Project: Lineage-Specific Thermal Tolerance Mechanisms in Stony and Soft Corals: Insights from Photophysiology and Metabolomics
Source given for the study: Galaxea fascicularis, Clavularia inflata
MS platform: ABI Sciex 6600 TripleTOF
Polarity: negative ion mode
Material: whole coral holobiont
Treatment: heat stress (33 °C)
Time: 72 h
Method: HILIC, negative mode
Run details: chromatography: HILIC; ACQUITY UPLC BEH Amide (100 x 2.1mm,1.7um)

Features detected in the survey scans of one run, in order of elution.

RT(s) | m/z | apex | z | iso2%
415 | 522.7448 | 4.9e3 | - | -
415 | 544.7216 | 2.0e3 | - | -
415 | 274.1029 | 1.9e4 | - | -
415 | 256.0927 | 2.0e3 | - | -
416 | 194.9050 | 1.8e4 | - | -
416 | 272.8816 | 4.7e3 | 1 | 12
416 | 316.8894 | 2.0e3 | - | -
416 | 145.0610 | 1.7e3 | - | -
417 | 251.0773 | 3.0e3 | 1 | -
418 | 333.0571 | 1.1e4 | - | -
418 | 478.1381 | 1.3e4 | 1 | -
418 | 415.1430 | 1.2e4 | 1 | 3
418 | 445.1272 | 6.7e3 | - | -
418 | 475.1648 | 3.0e3 | 1 | -
418 | 382.1332 | 2.0e3 | - | -
420 | 558.3212 | 3.0e3 | 1 | -
420 | 566.1515 | 2.7e3 | - | -
421 | 154.0614 | 3.0e3 | - | -
422 | 607.1805 | 5.3e3 | 1 | -
422 | 141.0162 | 3.9e3 | - | -
424 | 565.0423 | 2.2e3 | 1 | -
425 | 536.1365 | 3.0e3 | 1 | -
426 | 396.0518 | 5.9e3 | 1 | 11
427 | 300.0474 | 1.1e4 | - | -
427 | 566.1545 | 3.5e3 | 1 | -
427 | 547.1181 | 2.1e3 | 1 | -
428 | 487.0964 | 5.3e3 | 1 | -
428 | 503.1587 | 2.9e3 | 1 | -
428 | 428.0242 | 2.5e3 | - | -
430 | 870.4995 | 2.5e3 | 1 | -
431 | 445.0502 | 4.4e3 | 1 | -
434 | 311.0973 | 1.8e3 | - | -
435 | 778.2693 | 4.3e3 | 1 | 10
435 | 275.1238 | 4.0e3 | 1 | -
437 | 659.2471 | 3.9e3 | 1 | -
438 | 341.1070 | 5.1e3 | 1 | -
438 | 404.1017 | 4.6e3 | 1 | -
440 | 566.1534 | 4.9e3 | 1 | -
441 | 275.0866 | 2.9e3 | - | -
444 | 230.1247 | 3.7e3 | - | -
444 | 195.9049 | 2.7e3 | - | -
446 | 339.9020 | 4.2e3 | - | -
446 | 237.9067 | 1.8e3 | - | -
448 | 699.3024 | 3.0e3 | 1 | -
456 | 1162.4663 | 4.5e3 | 1 | -
456 | 1162.2103 | 2.8e3 | 2 | -
456 | 1162.4503 | 2.3e3 | 2 | -
461 | 217.1183 | 1.7e3 | - | -
464 | 425.0851 | 1.8e3 | - | -
469 | 635.2013 | 4.7e3 | 1 | -
472 | 537.1366 | 1.2e4 | 1 | -
472 | 257.0769 | 5.0e3 | - | -
475 | 559.1173 | 3.1e3 | 1 | 14
475 | 553.1067 | 3.0e3 | 1 | -
475 | 517.1649 | 6.3e3 | 1 | -
477 | 238.8906 | 1.7e4 | - | -
477 | 340.8337 | 8.0e3 | - | -
477 | 202.0265 | 7.6e3 | - | -
477 | 320.8673 | 2.5e3 | - | -
478 | 400.8456 | 5.4e3 | 1 | 16
478 | 422.8252 | 2.0e3 | - | -
480 | 558.6099 | 3.9e3 | 1 | -
480 | 1118.2299 | 2.7e3 | - | -
482 | 577.1947 | 4.9e3 | 1 | -
483 | 203.0228 | 6.7e3 | 1 | -
483 | 159.0140 | 6.0e3 | - | -
483 | 174.9917 | 6.6e3 | - | -
486 | 644.2016 | 1.4e4 | 1 | 6
486 | 321.5978 | 1.9e3 | 2 | -
488 | 1193.3746 | 2.0e3 | 1 | 19
492 | 797.2518 | 6.4e3 | 1 | 9
493 | 191.0189 | 2.5e3 | - | -
495 | 398.8225 | 1.2e4 | - | -
495 | 480.8127 | 1.7e3 | - | -
499 | 632.1945 | 7.8e3 | 2 | -
499 | 662.2058 | 1.9e3 | 2 | -
503 | 959.3037 | 3.0e3 | 1 | 13
504 | 478.7878 | 2.4e3 | - | -
511 | 338.8918 | 3.6e3 | - | -
524 | 132.9813 | 1.9e3 | - | -
534 | 96.9696 | 1.9e3 | - | -
555 | 236.9911 | 4.3e3 | - | -
556 | 267.1449 | 3.3e3 | - | -
566 | 218.0052 | 1.8e3 | - | -
572 | 78.9595 | 6.5e3 | - | -
575 | 439.1095 | 2.9e3 | - | -
575 | 517.0873 | 2.3e3 | - | -
579 | 273.8836 | 2.3e3 | - | -
579 | 176.8946 | 2.6e3 | - | -
581 | 337.9026 | 1.4e4 | - | -
582 | 339.9024 | 6.9e3 | - | -
582 | 155.9463 | 3.3e3 | - | -
582 | 173.9567 | 3.2e3 | - | -
582 | 294.8881 | 1.9e3 | - | -
582 | 172.9571 | 3.2e4 | - | -
582 | 136.9363 | 1.1e4 | - | -
582 | 166.9828 | 4.9e3 | 1 | 7
582 | 310.9001 | 3.7e3 | - | -
582 | 174.9537 | 3.3e3 | - | -
582 | 156.9439 | 2.9e3 | - | -
